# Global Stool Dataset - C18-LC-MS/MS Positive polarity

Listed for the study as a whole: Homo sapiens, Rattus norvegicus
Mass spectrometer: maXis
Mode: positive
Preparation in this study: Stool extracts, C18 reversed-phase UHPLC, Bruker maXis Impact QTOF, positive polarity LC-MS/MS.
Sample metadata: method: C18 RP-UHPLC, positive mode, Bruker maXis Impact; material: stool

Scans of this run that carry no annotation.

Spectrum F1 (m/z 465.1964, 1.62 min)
strong (>30%): 465.1928
medium (5-30%): 104.1056 147.0483 161.0592 180.1089 181.1079 182.9907 195.0843 207.0746 208.0999 211.0752 223.1279 229.1174 247.0806 250.1048 251.0951 269.1185 283.1019 285.0767 303.1487 305.9829 311.0979 326.0810 338.1787 446.2311 448.2133 462.2073 463.2004

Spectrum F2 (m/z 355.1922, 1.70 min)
strong (>30%): 116.0688 181.1061 197.1381 214.1670 303.0547 355.1966
medium (5-30%): 129.1028 130.0640 156.0669 168.0741 175.1152 203.0176 208.1301 210.1240 212.0856 215.1365 223.0223 228.1411 232.0923 236.1329 238.9989 251.1054 269.1391 295.1738 296.1458 304.0734 337.1893 353.1705

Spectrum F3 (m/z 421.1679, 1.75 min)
strong (>30%): 136.0769 159.0900 164.0689 211.0814 347.1369 419.1852 421.1635
medium (5-30%): 116.0718 129.0723 129.0976 153.1031 192.0747 200.1063 213.0495 233.1438 272.1216 274.1793 283.0632 285.0465 287.0536 287.1075 291.1235 303.0830 319.1373 335.1895 355.1951 385.3952 418.1910

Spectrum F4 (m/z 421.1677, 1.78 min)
strong (>30%): 136.0788 211.0813 421.1696
medium (5-30%): 104.0515 112.0581 120.0774 159.0921 164.0697 166.0873 186.1284 187.0733 217.0808 235.1487 244.0792 249.0951 251.0928 276.1277 318.1371 319.0220 319.1400 334.0133 334.1804 337.1763 347.1339 357.0967 377.2206 418.1886 419.1922

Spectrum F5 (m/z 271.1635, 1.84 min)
strong (>30%): 271.1624
medium (5-30%): 94.0635 110.0695 110.0931 124.0854 126.0932 129.1009 133.0298 136.0760 138.0640 144.1031 157.1052 159.1139 162.0888 164.9985 166.0838 169.0744 171.1156 179.0247 179.0975 181.1116 183.8521 184.0812 187.1495 199.0699 215.0173 234.1113 253.1428

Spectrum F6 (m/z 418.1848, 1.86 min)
strong (>30%): 418.1840
medium (5-30%): 101.0578 108.0795 135.0816 136.0686 152.1489 162.0941 164.0704 165.0694 174.0896 178.0829 218.0986 221.0876 238.0813 251.0816 256.1216 257.1007 282.1398 290.9330 300.1246 309.0646 318.1325 319.1421 347.1285 358.1356 399.2181 416.1688 416.1971

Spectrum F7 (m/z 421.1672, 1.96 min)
strong (>30%): 421.1658
medium (5-30%): 116.0698 120.0776 144.0789 159.0933 163.2040 164.0680 165.0512 165.0734 166.0857 195.0723 213.0827 215.1018 217.0951 219.1267 220.0203 228.0954 237.0689 244.0972 244.1922 264.1266 268.1093 318.1293 319.1400 347.1316 355.1874 418.1934 419.1862

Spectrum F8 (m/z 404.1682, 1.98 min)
strong (>30%): 150.0534 169.0710 304.1136 404.1708
medium (5-30%): 63.0848 101.0606 120.0790 129.1053 157.0686 159.0918 161.0536 164.0822 169.0957 191.0763 195.0738 208.1196 211.1414 238.1390 245.0689 249.0525 260.0335 282.0970 282.1505 298.1072 301.1373 327.1731 361.0966 402.2108

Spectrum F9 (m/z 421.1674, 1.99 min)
strong (>30%): 217.0957 419.1885 421.1626
medium (5-30%): 110.0753 144.0800 164.0673 165.0688 167.0815 173.1297 211.1473 227.0892 231.0576 231.1063 237.0665 237.0862 238.0728 246.1313 247.0834 283.0896 300.1210 319.1297 323.1521 337.1870 339.0858 347.1281 355.1946 404.1768 418.1838

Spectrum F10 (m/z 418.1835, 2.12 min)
strong (>30%): 164.0703 418.1837
medium (5-30%): 144.0782 155.0675 165.0722 261.0835 270.0760 300.1189 318.1317 319.1350 361.1402 388.1415 403.1668 416.2035
weak (<5%): 113.0586 146.0622 170.1089 173.0780 213.1100 217.0350 217.0895 227.0936 260.0821 269.0215 277.0329 287.1656 301.1094 339.0876

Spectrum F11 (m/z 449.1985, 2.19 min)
strong (>30%): 449.1958
medium (5-30%): 128.0775 136.0713 137.9635 156.0993 187.1320 192.1020 199.1091 201.1183 204.0648 206.0810 215.1142 216.0987 225.0382 225.9497 243.0612 285.1267 286.0908 287.0498 288.1174 318.1419 319.1568 332.1593 345.6801 365.0814 401.1895 411.0275 447.2049

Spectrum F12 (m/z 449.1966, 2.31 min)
strong (>30%): 449.1959
medium (5-30%): 126.0877 129.1019 155.0693 182.8641 183.1518 187.1140 188.0706 201.1241 210.0886 213.0706 231.1077 240.0970 245.1028 257.1543 265.1105 290.1226 301.1318 305.1082 327.8658 330.0578 388.1211 411.2116 433.1853 443.7064 446.1737 446.2096 447.1674

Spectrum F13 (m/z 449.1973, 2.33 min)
strong (>30%): 449.1972
medium (5-30%): 94.0710 110.0668 130.0533 136.0741 143.0810 163.0378 187.1105 200.1265 213.0735 215.0721 218.0765 218.1253 224.0948 225.0676 229.1102 235.1422 237.1297 238.1174 247.1259 253.0726 256.1000 271.0975 271.1100 280.1372 283.1194 302.1383 358.1613

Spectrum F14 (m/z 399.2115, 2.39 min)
strong (>30%): 399.2110
medium (5-30%): 110.0754 114.0606 120.0794 121.0867 129.0679 140.0748 146.0655 150.0887 152.0643 157.1029 158.0889 176.0699 183.1465 193.1010 194.1132 201.1046 207.0743 211.1023 217.0977 222.1132 225.1673 234.0921 245.0925 266.0793 269.0933 299.1559 319.1437

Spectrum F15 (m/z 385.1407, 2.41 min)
strong (>30%): 181.0845 237.0558
medium (5-30%): 110.0690 111.0683 136.0774 147.0414 148.0733 175.1209 179.1331 183.0816 190.0851 194.0402 195.1061 196.0544 206.0880 221.1032 222.0306 222.1105 224.1519 225.0563 225.1257 227.0733 238.0582 262.0991 274.1171 311.1198 324.1220 326.1085

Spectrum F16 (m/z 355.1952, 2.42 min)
strong (>30%): 355.1975
medium (5-30%): 98.0607 120.0836 129.1031 136.0775 140.0679 143.1167 168.0721 178.0636 179.0882 201.0800 205.0122 208.1283 211.1120 217.0448 221.0972 227.1329 231.1105 237.0704 237.1215 237.1590 240.1152 252.1213 254.1430 279.1219 283.1427 337.1827 353.1650

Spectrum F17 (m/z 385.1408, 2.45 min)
strong (>30%): 181.0853 225.0560 237.0563 245.1477
medium (5-30%): 107.0448 129.1003 130.0517 136.0746 137.0571 139.0589 144.0985 156.0638 178.0814 186.0914 191.1010 194.0389 195.0339 200.1017 206.0816 221.1057 225.1136 227.0721 239.0525 251.0953 271.1112 326.1013 340.1717 366.1797

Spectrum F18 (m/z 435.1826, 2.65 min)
strong (>30%): 159.0896 273.1233 435.1799
medium (5-30%): 95.0589 120.0788 124.0360 125.0687 129.1015 139.0818 144.0811 152.0677 167.0778 169.0969 180.0783 180.0962 198.0793 217.0866 219.1474 227.0618 244.1263 253.0931 255.1392 257.1190 274.1514 304.1147 313.1027 320.1746 416.1913

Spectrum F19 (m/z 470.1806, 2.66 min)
strong (>30%): 470.1787
medium (5-30%): 110.0696 120.0801 129.0995 130.0884 139.0362 141.1027 156.0753 166.0766 166.1272 171.0723 174.0861 200.1001 201.1185 205.0997 227.1404 229.1267 245.1148 246.1443 281.0999 288.1209 291.0985 298.1159 316.1162 327.1007 351.1179 380.1270 438.1525

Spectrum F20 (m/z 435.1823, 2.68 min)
strong (>30%): 435.1832
medium (5-30%): 108.0539 110.0706 120.0827 127.0874 129.1019 138.0551 159.0877 163.0387 166.0898 169.0868 200.0863 221.0862 226.1187 227.0714 241.1207 252.1140 256.1098 265.1150 290.1123 293.1382 310.1670 312.0800 346.1376 356.2181 419.1859 433.1845 433.2116

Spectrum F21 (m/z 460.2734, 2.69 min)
strong (>30%): 159.1123 185.1294 187.1062
medium (5-30%): 110.0707 129.1020 136.0767 152.0750 156.0750 157.1337 158.0899 161.0928 173.1299 185.1531 187.1352 188.0681 188.1092 199.1006 200.0923 216.1405 218.1356 226.1208 229.1113 271.1095 285.1636 298.1352 300.1924 332.1458 365.1512

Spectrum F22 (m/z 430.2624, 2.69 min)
strong (>30%): 143.1178 171.1127 228.1327 260.1605
medium (5-30%): 102.0567 112.0785 120.0439 129.1021 155.0714 159.0920 175.0754 181.0714 196.1025 201.1196 209.0913 230.1109 234.0718 256.0854 267.1642 282.0604 306.1456 310.1471 327.1397 365.1288 396.0894 396.1621 411.2025 428.2330

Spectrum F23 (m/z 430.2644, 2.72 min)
strong (>30%): 143.1180 171.1127 228.1347
medium (5-30%): 120.0461 121.0861 127.0512 129.1026 136.0733 144.1170 155.0739 156.0711 157.1309 172.1132 186.1203 195.0741 210.1018 215.1387 240.1268 250.1049 260.1568 264.1169 272.1655 273.1242 310.1513 313.2239 318.1405 332.1160 428.1937

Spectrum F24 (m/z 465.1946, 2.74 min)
strong (>30%): 447.1872 465.1928
medium (5-30%): 120.0818 121.0654 136.0769 147.0398 148.0738 150.0549 163.0443 164.0695 198.1147 206.1070 207.1076 216.1409 221.1437 235.1049 238.1104 238.9681 244.1303 266.1315 277.1164 282.1073 287.1019 298.1441 317.1156 381.1803 449.1388 463.2503

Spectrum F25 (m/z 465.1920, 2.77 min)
strong (>30%): 465.1923
medium (5-30%): 110.0721 136.0759 156.0784 157.1323 164.0711 168.1005 178.0402 180.0983 183.1159 188.0735 193.0988 217.0484 217.0945 244.1332 248.1493 251.0925 251.1254 295.0901 315.0734 338.1536 349.1269 350.1638 391.1565 405.1704 419.1713 447.1791 463.1798

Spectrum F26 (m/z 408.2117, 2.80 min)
strong (>30%): 120.0803 129.1016
medium (5-30%): 121.0841 136.0768 148.0594 148.0829 153.0536 164.0838 183.1115 200.1382 201.1239 202.0805 203.0660 205.1017 233.1642 237.1202 248.1189 258.1108 261.1443 294.0958 295.1269 310.1509 316.1313 318.1525 373.1381 390.1445 406.1490 406.1755

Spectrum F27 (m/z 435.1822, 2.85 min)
strong (>30%): 361.1443 435.1817
medium (5-30%): 152.0659 159.0880 195.0749 205.0526 257.0834 287.1072 299.0859 362.1390 370.1672 372.1586 416.1758 433.1969
weak (<5%): 120.0798 129.1025 136.0766 148.0741 159.1278 182.0872 229.0871 249.0901 294.1410 371.1673 387.1867 415.1903 417.1699 433.1337

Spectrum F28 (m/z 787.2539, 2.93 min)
strong (>30%): 657.2219 787.2634
medium (5-30%): 101.0679 168.0668 187.1160 201.0627 205.1419 228.1221 250.0935 255.0638 275.1324 289.1311 301.1368 365.1566 376.1393 385.2027 408.1490 417.2003 435.1942 445.1987 479.2181 498.1343 577.2509 597.2274 639.2161 640.2294 657.3842 658.2295

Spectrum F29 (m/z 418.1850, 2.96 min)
strong (>30%): 164.0690 318.1313 418.1864
medium (5-30%): 120.0805 128.0709 129.1004 136.0766 148.0571 150.0668 152.0724 159.0755 163.0315 187.0769 192.0856 204.0996 208.1155 226.1207 241.1270 258.1043 265.1266 267.1356 277.1533 284.0933 296.1240 303.1459 376.2002 416.1868 416.2210

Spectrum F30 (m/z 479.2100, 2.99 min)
strong (>30%): 479.2117
medium (5-30%): 110.0739 116.0703 127.0396 129.1033 130.0527 136.0765 150.0548 150.0904 164.0663 175.0857 186.0891 187.1341 188.0316 191.0652 196.0665 197.0928 215.1346 218.1305 221.0881 275.1048 289.1172 296.1169 361.1858 405.1737 406.1821 461.2463 477.1923

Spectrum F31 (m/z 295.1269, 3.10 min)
strong (>30%): 100.0773 107.0485 120.0786 134.0589 135.0629 146.0608 147.0584 148.0751 150.0923 163.0417 168.0618 174.0610 180.1001 195.0791 197.1243 233.0733 250.0879 277.1136 295.1280
medium (5-30%): 101.0588 135.0814 137.1057 156.0825 162.0604 173.0625 198.1248 210.1363 245.1052

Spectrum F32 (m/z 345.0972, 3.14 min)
strong (>30%): 123.0428 163.0369 187.1427
medium (5-30%): 110.0680 120.0789 137.0220 137.0637 139.0421 142.1225 143.0932 143.1227 160.0976 163.1009 164.0389 165.0556 165.0740 169.1290 180.0972 186.1177 201.1225 206.0827 242.1044 253.0774 256.0650 283.0540 325.1120 327.0993 343.1340

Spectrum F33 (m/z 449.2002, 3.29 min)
strong (>30%): 449.1988
medium (5-30%): 102.0553 120.0797 136.0765 143.1191 147.0726 149.0639 171.0731 180.1069 183.1104 184.0631 187.1064 194.0856 194.1265 197.0686 201.1230 213.0755 215.1374 225.0959 226.1203 229.1398 262.1651 343.1233 391.1532 429.1591 431.2051 447.1850 447.2126

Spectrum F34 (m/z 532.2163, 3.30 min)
strong (>30%): 473.1420 474.1443
medium (5-30%): 143.0328 201.1233 215.1380 231.0640 237.0863 275.0929 276.0929 293.0814 297.1115 319.0825 325.1076 342.1120 475.1422 532.2162
weak (<5%): 120.0822 173.0865 187.1386 275.0490 280.1295 299.0554 355.1240

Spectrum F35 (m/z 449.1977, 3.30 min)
strong (>30%): 120.0790 449.1973
medium (5-30%): 103.0572 110.0729 132.0810 136.0755 143.1153 147.0782 159.0704 159.0956 164.0683 180.0733 187.1396 193.0961 201.1271 210.0791 239.1137 243.0413 265.1558 284.1366 288.1198 331.1247 389.1800 413.1823 432.1888 446.2023 447.1236 447.1895

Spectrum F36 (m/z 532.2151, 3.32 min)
strong (>30%): 473.1414 474.1454
medium (5-30%): 201.1247 231.0609 237.0875 265.0813 275.0894 276.0947 293.0811 297.1068 325.1076 342.1113 343.1139 357.1346 475.1475 532.2136
weak (<5%): 129.1008 136.0722 143.0339 143.1169 157.1342 215.1355 233.0527 298.1110 359.1808 427.1394 498.1815 530.2521

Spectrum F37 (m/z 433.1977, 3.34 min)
strong (>30%): 129.1017 136.0754 159.0878 164.0680 170.0598 175.0760 187.0827 200.1427 201.1256 229.1147 257.0822 272.1780 316.1211 318.1323 319.1438 414.1867 433.2003
medium (5-30%): 120.0804 139.0440 143.1157 144.0769 146.0576 182.1152 228.1154 234.1113 235.1451 415.2002 431.1910

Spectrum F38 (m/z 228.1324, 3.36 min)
strong (>30%): 154.0646 181.0744 199.0848
medium (5-30%): 138.0968 153.0536 155.0638 179.0584 182.0764 200.0866 209.0739
weak (<5%): 111.0782 117.0553 128.0476 130.0660 144.0811 146.0515

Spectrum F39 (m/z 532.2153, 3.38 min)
strong (>30%): 473.1417
medium (5-30%): 231.0644 265.0854 275.0903 293.0768 297.1092 325.1063 342.1070 474.1453 475.1489 532.2157

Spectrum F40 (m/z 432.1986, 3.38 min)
strong (>30%): 164.0697 432.1994
medium (5-30%): 107.0914 120.0772 134.0963 136.0732 141.0997 143.1155 159.0804 165.0737 169.0629 176.0999 182.1253 183.1104 188.0672 190.1161 201.1212 225.1006 234.1064 245.0950 254.1107 263.1038 318.1329 415.2151 430.2027
weak (<5%): 132.0760 137.0573 176.0690

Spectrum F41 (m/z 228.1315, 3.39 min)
strong (>30%): 154.0634 181.0746 182.0754 199.0857
medium (5-30%): 89.0464 105.0694 108.0873 153.0569 155.0662 158.0576 179.0575 182.1038 200.0902 226.2540
weak (<5%): 96.0671 104.0510 121.1023 132.0099 147.0848 149.0042 149.1013 164.0824 164.9708 170.0906 180.7944 186.0736 194.1168 226.1077

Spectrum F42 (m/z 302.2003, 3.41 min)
strong (>30%): 143.1170
medium (5-30%): 100.0752 112.0745 132.1012 140.0704 144.1204 149.0938 160.0738 166.1205 168.0984 184.1313 238.1776 258.0711 266.1744 284.1866
weak (<5%): 101.0606 156.0988 171.1103

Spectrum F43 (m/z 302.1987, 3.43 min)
strong (>30%): 143.1170
medium (5-30%): 100.0741 112.0770 121.0997 124.0359 126.0920 130.0850 136.0787 140.0688 141.0670 144.1185 146.0541 149.0952 156.0986 159.0880 160.0758 166.1206 184.1336 200.0889 215.0717 224.0918 238.1790 239.1230 240.1131 241.0482 266.1737 300.1177 302.1967

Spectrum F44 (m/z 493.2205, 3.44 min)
strong (>30%): 120.0805 493.2242
medium (5-30%): 124.0746 127.0879 129.1005 136.0746 140.0844 170.0610 174.0869 180.1047 181.0646 187.1062 203.0999 225.1207 245.1125 257.0794 257.1040 265.0894 279.1300 285.1148 290.1262 313.1586 323.1353 345.1252 406.1823 474.1768 490.2046 491.2366

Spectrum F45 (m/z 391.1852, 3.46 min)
strong (>30%): 273.1221 391.1852
medium (5-30%): 173.0691 245.1251 274.1262 291.1315
weak (<5%): 101.0583 116.0751 120.0817 129.1003 136.0749 143.1162 159.0853 163.0411 178.0900 187.0865 188.0677 210.1218 228.1285 247.1438 258.1092 279.1224 293.1462 310.1132 330.1357 372.1483 372.1879 374.1269

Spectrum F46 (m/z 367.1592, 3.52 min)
strong (>30%): 107.0713 119.0855 120.0789 126.0520 127.0418 130.0631 139.0490 139.0912 146.0927 147.0662 147.0838 157.0704 160.0906 163.0706 174.0557 175.0734 181.1330 188.0690 197.1274 206.0845 229.1015 239.1124 243.0909 304.1201 321.1804 350.1377 365.1501 365.2130

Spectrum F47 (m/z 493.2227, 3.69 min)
strong (>30%): 102.0558 129.1011 136.0752 156.0107 163.0378 169.0960 169.1305 188.0686 197.1301 201.1198 205.0968 215.1398 272.1725 285.0193 298.1096 303.0978 306.1410 312.1633 328.1273 419.1746 437.2345 490.2270 491.1715 491.2532 493.2214
medium (5-30%): 192.1064 210.0812 269.1123

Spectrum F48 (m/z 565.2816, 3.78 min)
strong (>30%): 565.2812
medium (5-30%): 120.0790 136.0763 182.0771
weak (<5%): 110.0720 129.1001 134.0657 155.1078 164.0697 180.0979 193.0936 221.1243 223.0831 229.1178 236.1006 239.1371 240.1371 260.0832 279.1107 287.1219 302.1403 334.1402 346.1471 351.1422 367.1509 463.1931 563.2114 563.2670

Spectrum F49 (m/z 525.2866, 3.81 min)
strong (>30%): 525.2865
medium (5-30%): 120.0822 126.0937 133.0619 136.0743 141.1042 147.1126 164.0693 164.1007 187.1095 191.0788 195.0601 200.1382 201.1233 213.1615 215.0720 226.1129 250.1111 259.1665 279.1331 312.1862 325.1191 387.1407 402.1535 412.1904 504.2050 522.2256 523.2182

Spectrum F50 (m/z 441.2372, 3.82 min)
strong (>30%): 316.1528
medium (5-30%): 129.1023 243.1240 244.1299 315.1452 317.1551 441.2382
weak (<5%): 120.0820 126.0916 130.0632 143.1187 169.0419 180.1025 203.0807 229.1496 253.0873 298.1427 314.0984 318.1574 439.1821 439.2061

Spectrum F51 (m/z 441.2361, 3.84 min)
strong (>30%): 120.0828 200.1031 215.1415 243.1248 316.1531 439.1919 441.2347
medium (5-30%): 110.0724 115.0471 129.1024 136.0750 139.0350 150.0961 153.0647 159.0905 170.0856 175.0751 184.1082 211.1089 229.1568 235.1335 244.1259 260.0900 263.1339 299.1066 317.1578 329.1319 428.1606
